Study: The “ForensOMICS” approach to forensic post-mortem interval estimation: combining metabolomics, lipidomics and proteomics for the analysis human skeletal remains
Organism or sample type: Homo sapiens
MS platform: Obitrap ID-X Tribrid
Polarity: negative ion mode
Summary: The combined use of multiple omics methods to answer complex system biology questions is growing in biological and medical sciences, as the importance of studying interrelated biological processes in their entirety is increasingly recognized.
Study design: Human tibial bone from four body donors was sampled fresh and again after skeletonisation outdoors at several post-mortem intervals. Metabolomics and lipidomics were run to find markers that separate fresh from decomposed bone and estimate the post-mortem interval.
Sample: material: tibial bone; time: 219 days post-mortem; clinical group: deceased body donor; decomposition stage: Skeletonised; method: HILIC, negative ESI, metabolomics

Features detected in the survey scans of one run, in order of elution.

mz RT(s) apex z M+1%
773.375 227 5.0e4 - -
531.424 227 4.8e4 1 46
794.516 227 2.9e4 - -
838.503 228 1.2e5 - -
509.455 228 5.9e4 - -
712.484 228 5.8e4 - -
507.217 228 3.8e4 - -
580.456 228 3.1e4 - -
524.349 228 2.8e4 - -
685.465 229 1.2e5 - -
380.294 229 9.5e4 1 31
534.235 229 4.0e4 1 43
551.368 229 3.9e4 - -
488.321 229 2.9e4 - -
449.398 229 2.7e4 - -
491.248 229 2.7e4 - -
762.538 229 5.2e4 1 45
585.233 229 4.4e4 - -
631.223 229 2.8e4 - -
632.453 230 1.1e5 1 34
536.474 230 1.0e5 - -
1090.689 230 1.1e5 1 70
791.512 230 1.0e5 1 42
519.407 230 1.0e5 1 27
505.330 230 9.0e4 1 45
1054.712 230 7.8e4 1 73
1100.718 230 5.2e4 1 86
1117.708 230 5.2e4 1 58
763.481 230 4.8e4 1 37
423.325 230 4.2e4 - -
535.383 230 4.1e4 - -
459.325 230 3.5e4 - -
550.482 230 3.3e4 - -
1168.704 230 3.1e4 - -
703.450 230 3.1e4 - -
603.429 230 2.9e4 - -
557.503 231 1.0e5 1 42
890.422 231 5.2e4 1 41
738.425 231 4.4e4 - -
839.504 231 3.2e4 - -
822.436 231 7.9e4 - -
425.398 231 4.5e4 - -
828.392 231 2.8e4 - -
615.521 231 2.7e4 - -
896.380 232 3.0e4 - -
554.359 232 1.3e5 1 26
753.534 232 1.3e5 1 58
754.449 232 1.3e5 1 43
644.329 232 1.1e5 1 44
712.315 232 7.5e4 - -
780.302 232 5.2e4 - -
957.685 232 5.0e4 1 66
775.486 232 4.2e4 - -
676.433 232 3.8e4 - -
487.199 232 3.0e4 - -
848.289 232 2.9e4 - -
1083.634 233 1.3e5 1 85
821.491 233 8.9e4 1 44
722.486 233 5.6e4 1 54
875.574 233 4.6e4 - -
1197.611 233 4.6e4 1 103
809.433 233 4.5e4 1 73
1075.888 233 3.7e4 - -
642.540 233 3.6e4 - -
739.512 234 1.5e5 - -
1100.624 234 8.9e4 1 76
411.382 234 7.1e4 1 37
743.430 234 5.7e4 - -
745.427 234 4.8e4 1 37
865.521 234 4.4e4 - -
716.442 234 3.7e4 - -
742.512 234 3.7e4 - -
568.456 234 2.9e4 - -
863.517 234 1.1e5 - -
1078.633 234 7.3e4 - -
444.237 234 6.1e4 1 28
442.239 234 4.0e4 - -
410.370 234 3.7e4 - -
1055.618 234 2.8e4 - -
469.258 235 1.2e5 - -
368.258 235 9.3e4 1 20
1099.620 235 6.5e4 - -
566.245 235 5.5e4 1 48
682.487 235 5.0e4 1 68
625.549 235 4.9e4 1 31
398.304 235 4.4e4 - -
787.664 235 4.0e4 - -
513.346 235 3.7e4 - -
840.627 235 3.2e4 - -
697.408 235 3.0e4 - -
655.388 235 2.7e4 - -
728.502 235 1.3e5 1 26
471.256 235 8.1e4 1 23
452.268 235 7.2e4 1 32
635.534 235 7.1e4 1 44
1176.627 235 5.8e4 - -
726.384 235 5.8e4 - -
519.326 235 5.5e4 1 36
1074.881 235 5.4e4 - -
1003.643 235 4.8e4 - -
561.417 235 3.3e4 - -
715.625 237 1.2e5 1 52
568.401 237 1.2e5 1 41
586.449 237 6.2e4 1 50
634.343 237 3.1e4 - -
409.367 237 1.3e5 - -
989.606 237 1.1e5 1 67
441.356 237 1.0e5 1 36
1073.877 237 8.5e4 - -
1028.587 237 8.3e4 1 29
774.536 237 8.3e4 1 44
1103.601 237 8.0e4 1 71
1079.634 237 6.0e4 1 45
689.518 237 4.5e4 - -
1015.625 237 3.6e4 1 78
1189.642 237 3.2e4 1 79
473.361 237 3.0e4 - -
1065.636 238 1.3e5 - -
1175.622 238 5.9e4 - -
1150.594 238 5.1e4 1 60
829.711 238 5.0e4 1 66
715.123 238 4.3e4 - -
468.329 238 3.3e4 - -
1171.588 238 3.3e4 - -
1163.626 238 1.5e5 1 82
451.339 238 1.3e5 1 27
691.452 238 4.0e4 - -
587.313 238 3.6e4 - -
1129.618 238 3.2e4 - -
779.549 238 3.0e4 - -
1177.631 238 3.0e4 - -
1075.664 239 6.9e4 - -
727.387 239 3.2e4 - -
765.480 239 3.0e4 - -
717.122 239 2.8e4 - -
394.273 240 3.6e4 - -
433.333 240 5.7e4 1 36
623.414 240 4.6e4 - -
523.378 241 3.5e4 - -
603.388 241 4.7e4 1 46
745.611 241 3.3e4 - -
679.453 242 6.0e4 1 45
588.432 242 3.0e4 - -
655.435 242 1.3e5 1 42
423.309 242 7.7e4 1 29
1001.628 242 3.7e4 1 76
669.503 243 1.2e5 1 41
456.345 243 7.9e4 1 29
637.477 243 6.3e4 1 47
495.301 243 3.7e4 - -
1109.649 243 3.6e4 1 83
616.459 243 1.5e5 1 46
437.340 243 9.0e4 1 42
537.898 243 2.9e4 - -
724.808 243 2.7e4 - -
759.443 244 1.4e5 1 37
1115.924 244 1.3e5 1 69
736.502 244 1.3e5 1 61
1097.649 244 1.2e5 1 77
1087.621 244 1.2e5 1 68
971.701 244 9.0e4 1 53
789.501 244 7.9e4 1 46
587.429 244 6.2e4 - -
717.467 244 4.4e4 1 63
890.593 244 4.2e4 - -
599.409 245 1.3e5 1 53
757.445 245 1.1e5 1 49
831.550 245 4.2e4 - -
718.052 245 3.6e4 - -
723.288 245 3.0e4 - -
859.499 245 4.8e4 1 52
810.532 245 4.6e4 - -
729.060 245 3.6e4 - -
842.510 246 5.9e4 - -
1076.666 246 5.1e4 - -
889.590 246 7.0e4 - -
438.401 246 6.8e4 - -
738.506 246 2.9e4 - -
823.518 246 2.8e4 - -
1087.893 247 9.0e4 1 60
505.330 247 6.4e4 - -
723.464 247 5.7e4 - -
713.422 247 4.2e4 - -
674.501 247 5.1e4 1 48
510.370 248 8.8e4 1 39
644.454 248 5.8e4 1 41
549.486 248 5.2e4 - -
849.464 248 3.5e4 - -
703.533 248 1.4e5 1 34
1141.940 248 9.7e4 1 65
861.522 248 4.8e4 1 34
457.286 248 4.1e4 - -
545.503 248 4.1e4 - -
843.549 248 3.2e4 - -
785.459 248 3.1e4 - -
975.681 248 3.5e4 - -
793.566 249 9.1e4 1 41
1039.679 250 3.3e4 - -
1167.956 250 4.6e4 1 63
495.440 250 4.3e4 - -
